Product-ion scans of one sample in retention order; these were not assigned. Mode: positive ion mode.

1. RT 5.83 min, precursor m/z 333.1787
20 to 50%: 135.1507 275.1950 284.2948 255.2203 291.1727 135.1345 188.1549 249.0975
over 50%: 253.2124 161.0270 219.1828 313.1858 302.1498 129.0824 133.0872 213.0380 254.2193 324.7062

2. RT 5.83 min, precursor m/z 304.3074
5 to 20%: 154.9013
20 to 50%: 241.8908 235.1313 91.0509 213.2400 157.0970 230.1269 262.1447 91.0756 243.0923 107.0862 285.2714
over 50%: 212.2378

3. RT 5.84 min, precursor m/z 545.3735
over 50%: 192.1254 503.3148 355.6731 255.1250 453.9321 543.3227 275.2038 215.1475 345.2052 179.1065 243.1574 255.0647 349.1699 394.1536 357.1635 375.1827 333.1528 193.1094

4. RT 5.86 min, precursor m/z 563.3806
20 to 50%: 561.3119 332.1664 229.1084 259.0118 482.0512 290.1591 355.1446 389.1832 560.2239 159.1249 261.0513 403.2507 111.0424 222.1517 133.1034 182.9568
over 50%: 563.3759 561.3555

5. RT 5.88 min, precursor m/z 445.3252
over 50%: 357.1530 225.1378 333.1389 154.9288 219.1067 296.2992 303.1638 85.0966 189.0073 243.1331 443.1807 351.1500 353.1580 405.1542 427.3452 301.1102 367.1968 374.1418

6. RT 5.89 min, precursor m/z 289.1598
over 50%: 120.9698 233.0898 207.1066 119.0853 242.1292 234.0867 147.1140 151.1622 177.0315 287.2095 233.1172

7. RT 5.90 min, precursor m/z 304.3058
20 to 50%: 231.0843 223.1013
over 50%: 85.0653 272.2309 247.1774 97.0950 203.1732 215.1856 113.0653 184.1180 193.1606 212.2357 232.0618 293.1614 289.1404 244.1323 91.0594 218.0891

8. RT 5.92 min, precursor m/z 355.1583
20 to 50%: 142.9400 107.0902 223.1485 326.1553 144.1452 99.1098 243.1107 353.2193 89.0582 276.1589 105.9511 338.2425 113.1307
over 50%: 331.1861 296.2946 107.0688 338.3416 185.0228

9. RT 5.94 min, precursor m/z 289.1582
5 to 20%: 179.0665 242.1073 252.1037 285.9300 97.0596 233.9587
20 to 50%: 233.0898 195.0582 163.0444 149.0206 198.9491 203.1419 254.0937 271.2210 287.2025 246.9021
over 50%: 289.1590

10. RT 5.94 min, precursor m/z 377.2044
5 to 20%: 336.1669 375.1845 105.0789 367.1769 364.6624 366.0955 99.0881 356.1832 230.1298 373.1415 254.2186 361.3094 375.2149 324.8817 335.1646 125.0520
20 to 50%: 298.2426
over 50%: 297.2418

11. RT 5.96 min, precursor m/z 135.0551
up to 5%: 108.7450
5 to 20%: 115.9657
20 to 50%: 83.6643
over 50%: 135.0536

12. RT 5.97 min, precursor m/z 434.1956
20 to 50%: 173.0805 432.2631 413.1744 276.8601 297.2749 432.1700 175.0998 287.1811 368.1454 313.1977 305.2340 269.1775 306.2007 406.1668
over 50%: 411.1738 393.1615 331.2136 321.1467

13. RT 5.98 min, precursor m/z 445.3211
over 50%: 421.2043 241.0163 211.1410 443.2373 367.1502 378.1637 443.2523 437.2716 362.2021 299.8968 219.0562 224.9792 404.7533 287.1115 365.1981 319.0940 184.0734 215.0542

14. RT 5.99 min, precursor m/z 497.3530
20 to 50%: 117.0894 495.2291 232.1068 173.0951 405.1972 240.1086 259.1555 280.9548 228.1520 323.1812 343.1647 87.0409 319.8402
over 50%: 184.0711 259.1154 104.1062 193.1327 478.3218

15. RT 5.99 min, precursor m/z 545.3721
over 50%: 543.3572 431.2460 223.1455 502.3038 255.1058 137.1275 364.7116 402.9946 238.8876 541.7484 542.8830 203.0567 507.5095 183.0615 525.7972 291.2030 101.0614 135.0836

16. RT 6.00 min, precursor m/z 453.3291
20 to 50%: 209.1058 125.0965 384.2202 209.1576 411.1675 412.3296 133.1170 359.2483 133.0894 287.1686 340.1360 301.1445 412.1237 393.1560 405.1513 179.1170 184.0179
over 50%: 451.2315

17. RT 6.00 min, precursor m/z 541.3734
over 50%: 410.1681 97.0361 317.1855 165.0948 125.0898 425.1886 407.2895 539.2858 227.2036 99.0841 406.1746 111.0464 401.1803 259.1210 320.1639 198.1532 424.1763 175.1313

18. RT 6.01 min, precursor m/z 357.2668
up to 5%: 187.0297 355.1513 338.3327 218.9590 252.9222 310.2989 113.1308 313.2208 86.1176 85.1001 169.1903 317.1998 305.2548 330.1251
5 to 20%: 107.0695 275.2541 339.3385
over 50%: 357.2620

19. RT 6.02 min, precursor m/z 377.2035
5 to 20%: 263.1630 282.1695 339.1504 299.2565 365.1752 239.1395 97.9590 375.2380 197.0491 109.0687 252.1890 337.1573 355.1593 377.1988 133.1055 228.9698
20 to 50%: 298.2408
over 50%: 297.2410

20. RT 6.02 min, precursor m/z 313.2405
20 to 50%: 133.1032 306.1867
over 50%: 207.1550 95.0851 298.1567 97.1027 149.0619 85.1048 83.0488 141.1669 294.1697 251.0943 282.2731 279.2210 127.1377 169.0998 261.2246 236.7563

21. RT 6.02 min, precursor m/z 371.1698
20 to 50%: 340.2021 166.0826 95.0832 193.0858 220.1022 253.2195 297.1411 329.2152 310.2224 369.2975 350.2222 279.3140 330.1938 337.2412 107.0697 232.1403 352.2235
over 50%: 371.1683

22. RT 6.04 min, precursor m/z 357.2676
20 to 50%: 338.3445 86.1010 325.6779 187.0300 355.1572 189.1107 261.1410 355.3766 125.0832 185.0201 89.0562 138.1190 275.2580 279.1379 331.1846 350.4157
over 50%: 107.0682 296.3007

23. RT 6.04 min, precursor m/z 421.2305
up to 5%: 335.1301
5 to 20%: 322.3125 283.1792 419.2303 261.0992 316.3609 133.0856 258.1865 318.3022 357.1784 396.2202 175.1498 341.3548 275.1817 288.8021 380.1888
20 to 50%: 342.2725
over 50%: 341.2664

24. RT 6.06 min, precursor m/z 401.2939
up to 5%: 152.0949 320.2838 89.0663 133.0811 257.2445 274.1631 332.7641 142.9420 368.7291 136.8249
5 to 20%: 319.2805 399.3543 399.1747 151.0965 399.2237
20 to 50%: 297.2984
over 50%: 401.2879 296.2936

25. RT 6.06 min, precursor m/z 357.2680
20 to 50%: 187.0282 339.3275 125.0986 143.1227 257.1489 331.2712 275.2475 316.2122 355.7177
over 50%: 107.0709 338.3427 98.0081 355.2925 304.2339 99.0820 286.1685 89.0589 172.0188

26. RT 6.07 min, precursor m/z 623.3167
5 to 20%: 560.7927 618.9201 137.1321 614.3178 173.0850 443.2618 253.1497 175.0707 215.1181 259.1714 621.6909 406.1864 439.2111 620.7618 133.0848 550.7648 169.0324
over 50%: 621.4156

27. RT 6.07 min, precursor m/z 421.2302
5 to 20%: 283.1757 135.0512 343.2764 339.1536 299.2597 383.1061 391.1741 89.0786 361.2486 374.1445 126.0480 307.1894 258.0681 289.7861 419.2852 341.4133
20 to 50%: 342.2687
over 50%: 341.2655

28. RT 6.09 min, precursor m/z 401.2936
5 to 20%: 151.0968 320.2897 151.9651 289.1584 298.3009 134.0870 169.1955 379.1698 234.9514 319.3214 89.0656 152.0975 194.1982
20 to 50%: 297.2989 319.2811 399.3594
over 50%: 296.2933 399.1774

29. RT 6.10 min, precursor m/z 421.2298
up to 5%: 153.0555 412.1643 284.1740 395.2107 223.1486
5 to 20%: 421.2242 322.3097 239.1459 405.2215 187.8712 341.0463 210.1799 215.1883 166.8498 398.2305 193.0941
20 to 50%: 342.2681
over 50%: 341.2670

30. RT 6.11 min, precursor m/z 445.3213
5 to 20%: 443.2728 364.3123 133.0837 377.2283 89.0602 177.1136 277.0056 402.1707 355.6729 165.0821 169.1938 411.2402 189.1244 157.0894
20 to 50%: 363.3080 195.1273 142.9362
over 50%: 443.2050

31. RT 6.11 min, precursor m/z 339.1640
20 to 50%: 125.1432 337.1028 337.2252 189.1654 282.2798 217.0681 233.0623 303.1079 255.2520 296.2985 337.2559
over 50%: 142.9447 97.0988 303.2326 127.0749 223.1129 225.1880 337.1938

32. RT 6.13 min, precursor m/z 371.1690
over 50%: 364.2102 268.2682 178.9626 367.1688 183.1421 214.8994 266.2428 129.0619 143.1108 239.0442 369.2911 270.2652 313.2275 328.2054 309.2736 321.2320 129.0936 231.0717

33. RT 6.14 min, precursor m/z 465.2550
5 to 20%: 387.2956 273.2451 401.1661 442.2051 255.0008 279.0446 437.1787 463.2807 173.0871 133.0870 284.0865 365.1526 352.1485 399.1865 186.0845 221.1328
20 to 50%: 386.2945
over 50%: 385.2905

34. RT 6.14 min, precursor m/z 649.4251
over 50%: 647.3710 449.2399 647.4344 188.1028 217.1089 645.8073 647.9164 400.2047 273.1367 357.1630 118.1018 342.3950 356.1753 303.2288 373.1795 625.2836 339.1389 398.1863

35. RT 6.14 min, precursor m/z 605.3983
5 to 20%: 101.0594 157.1366 117.9873 119.0893 492.7403 209.1459 339.1609 363.1938 221.1122 148.0703 254.1473 389.2099 414.6585 505.3387 509.1456 173.0740 201.1145
over 50%: 603.4055

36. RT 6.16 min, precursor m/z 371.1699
over 50%: 329.2086 329.2030 270.2950 125.1321 142.9448 368.7257 276.8965 307.8454 369.3025 268.2596 324.3265 353.2608 154.9335 195.0305 135.0490 188.1494 163.1409 281.0250

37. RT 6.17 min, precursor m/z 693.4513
over 50%: 399.1992 371.1621 261.1925 578.7642 173.1371 691.3934 349.2331 115.0783 123.0829 311.1935 441.3355 549.3477 371.1200 551.3163 331.2173 554.8894 179.1065 285.2176

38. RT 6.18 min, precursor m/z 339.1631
20 to 50%: 107.0945 97.1107 337.1029 275.0831 331.1886 337.1430 197.1107 263.1924 128.1106 150.0250 265.1284 144.9368 170.1567 323.3105 181.1216 250.9402 273.2161
over 50%: 142.9373

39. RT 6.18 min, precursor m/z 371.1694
5 to 20%: 161.0119 161.1331 328.2097 350.2188 369.1751 337.2928 329.2517 367.1239 336.3329 231.1327 136.9182 206.0719 354.3544 125.0989 302.1604 369.2522 155.1094
over 50%: 371.1660

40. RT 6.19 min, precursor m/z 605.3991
5 to 20%: 381.2252 455.2468 588.5895 117.0993 286.9871 411.2528 401.2645 273.1570 253.0806 302.1880 121.0967 173.0770 184.0694 223.8355 159.0748 600.6103 111.0445
over 50%: 603.4083

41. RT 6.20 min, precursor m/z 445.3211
5 to 20%: 333.0987 195.1234 363.2434 442.1855 142.9408 370.1477 334.1445 202.9630 364.3196 133.1079 210.1396 426.1983 437.2053 295.1223 345.1609
20 to 50%: 363.3098 220.9771
over 50%: 443.2090

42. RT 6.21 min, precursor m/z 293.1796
5 to 20%: 149.1348 168.0362 179.1351 121.0244 150.0375 111.0780 262.9181 291.1891 193.1163 280.2023 226.9433 150.0177
20 to 50%: 277.2177 167.0332
over 50%: 149.0217

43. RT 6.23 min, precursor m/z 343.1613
5 to 20%: 341.2001 220.9735 97.0988 300.1930 296.2951 341.2740 175.0683 291.3253 269.1095 106.0367 152.1539 164.1024 213.1250 327.1893 105.0545
20 to 50%: 164.0766
over 50%: 163.0755 105.0327

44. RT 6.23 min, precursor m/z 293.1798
5 to 20%: 85.1038 141.9382 229.1926 277.2176 267.0647 137.1322 84.0905 167.0334 291.1964 137.0554 261.1122 213.0060 90.9769 275.1587 150.0249 148.8410 291.1692
over 50%: 149.0237

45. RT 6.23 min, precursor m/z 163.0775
5 to 20%: 114.9273
20 to 50%: 140.0307 145.0420 135.0860 106.0331
over 50%: 163.0776 105.0341

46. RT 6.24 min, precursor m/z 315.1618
5 to 20%: 313.1751 313.3828
20 to 50%: 203.0314 138.0536 274.1667 123.1204 253.2449
over 50%: 313.2278 171.1437 120.9566 189.0151 172.0085 298.2701 125.0921 85.1056 171.8156

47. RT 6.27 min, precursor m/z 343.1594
up to 5%: 95.0833 301.2278 112.9575 341.2026
5 to 20%: 164.0774 341.1555 162.8846 106.0495 341.3491 341.2353 106.0332 303.1810 217.2002 163.1182 81.0101 124.9654
20 to 50%: 105.0325
over 50%: 163.0754

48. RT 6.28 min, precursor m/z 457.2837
20 to 50%: 446.1868 233.1566 240.1405 364.3021 226.0904 120.0834 392.2317 195.1279 351.6941 240.9948 309.2148 369.3372 433.1855 373.1523 400.1896 454.2883
over 50%: 369.1609 374.1697

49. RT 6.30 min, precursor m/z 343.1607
up to 5%: 141.9881 162.9685 240.2375 341.1496 284.2113 163.1652 165.0594
5 to 20%: 106.0372 341.2722 325.2874 163.1938 327.2033 307.2627 183.1372 164.1027
20 to 50%: 105.0325 164.0780
over 50%: 163.0759

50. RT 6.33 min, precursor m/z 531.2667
20 to 50%: 451.3130 410.2044 263.1275 288.1401 135.0813 257.2543 529.2387 250.9525 389.0494 210.9012 179.1756 251.0861 148.0511 387.2120 452.3575 335.0973 337.9610
over 50%: 451.3579

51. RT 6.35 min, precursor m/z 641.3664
5 to 20%: 349.1772 581.3787 575.2910 270.1869 467.1996 435.3646 233.1684 619.1428 93.0695 339.1500 639.2697 171.0967 638.8173 234.8445 279.1344
20 to 50%: 562.4034 563.4077
over 50%: 561.3972

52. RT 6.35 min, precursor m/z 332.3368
5 to 20%: 290.1824
20 to 50%: 267.2530 195.0914 289.1873 177.1053 225.0745 193.1906 91.0527 120.0919 241.2693 199.0611 227.7556 318.3056 330.2405 284.0800 294.2105
over 50%: 240.2663 90.0101

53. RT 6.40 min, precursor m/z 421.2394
20 to 50%: 322.1463 103.0784 178.9971 113.1306 124.0842 198.9882 226.1197 339.1717 419.2520 180.9767 215.1501 387.8143 353.1828 379.1805 415.7646
over 50%: 221.0470 146.9808 341.2540

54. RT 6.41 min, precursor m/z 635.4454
20 to 50%: 633.4337 367.1496 562.3804 539.4453 159.1195 633.8956 365.1861 237.1661 365.1355 631.4196 307.0916 263.8987 609.7618 633.0097
over 50%: 633.3773 603.3362 177.1051 632.7445

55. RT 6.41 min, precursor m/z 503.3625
5 to 20%: 365.1443 441.1509 313.2837 387.2897 397.1948 465.1440 500.8514 496.3089 501.5762 145.1352 254.9340 495.2462 239.1363 417.2337 456.2220 173.0844 227.1244
over 50%: 503.3554

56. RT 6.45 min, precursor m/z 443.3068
5 to 20%: 135.0928 402.2620 409.2102 409.2424 334.1006 362.3042 365.3272 140.9637 331.1700 199.0584 258.1801 427.6978 279.8826 285.1403
20 to 50%: 220.9784 364.3202
over 50%: 441.2676 441.7603

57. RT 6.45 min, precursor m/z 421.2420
20 to 50%: 163.1129 364.2030 181.1214 418.7752 195.1471 419.2477 273.1862 221.0442 246.8989 140.1174 215.0774 301.1688 262.8985 384.1853 233.1989 316.2124
over 50%: 227.1990 321.1465

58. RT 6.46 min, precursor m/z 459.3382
20 to 50%: 457.3243 247.2136 389.2271 452.2768 457.3127 242.1103 188.0975 287.1519 254.1444 397.9011 227.1319 402.2047 149.1371 225.0388 343.2864 389.1671
over 50%: 457.2260 457.2925

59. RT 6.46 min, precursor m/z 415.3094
over 50%: 151.0992 284.1304 111.1198 300.1137 366.2058 392.1700 232.1311 333.3268 199.0977 333.1090 381.1665 164.0515 151.1425 225.1164 315.1524 371.2003 199.0612 333.2998

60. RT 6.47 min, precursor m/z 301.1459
20 to 50%: 107.9584 259.1940
over 50%: 225.2030 281.2483 285.6913 240.2327 226.1948 265.2479 278.3345 237.0899

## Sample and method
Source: Homo sapiens
Instrument: maXis
Run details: method: C18 reverse phase, ESI positive, maXis; material: swab of mobile phone surface; extract: ethanol-water (1:1)
Title: Trace detection of skin molecules on objects Volunteers 12-39 MS/MS Data
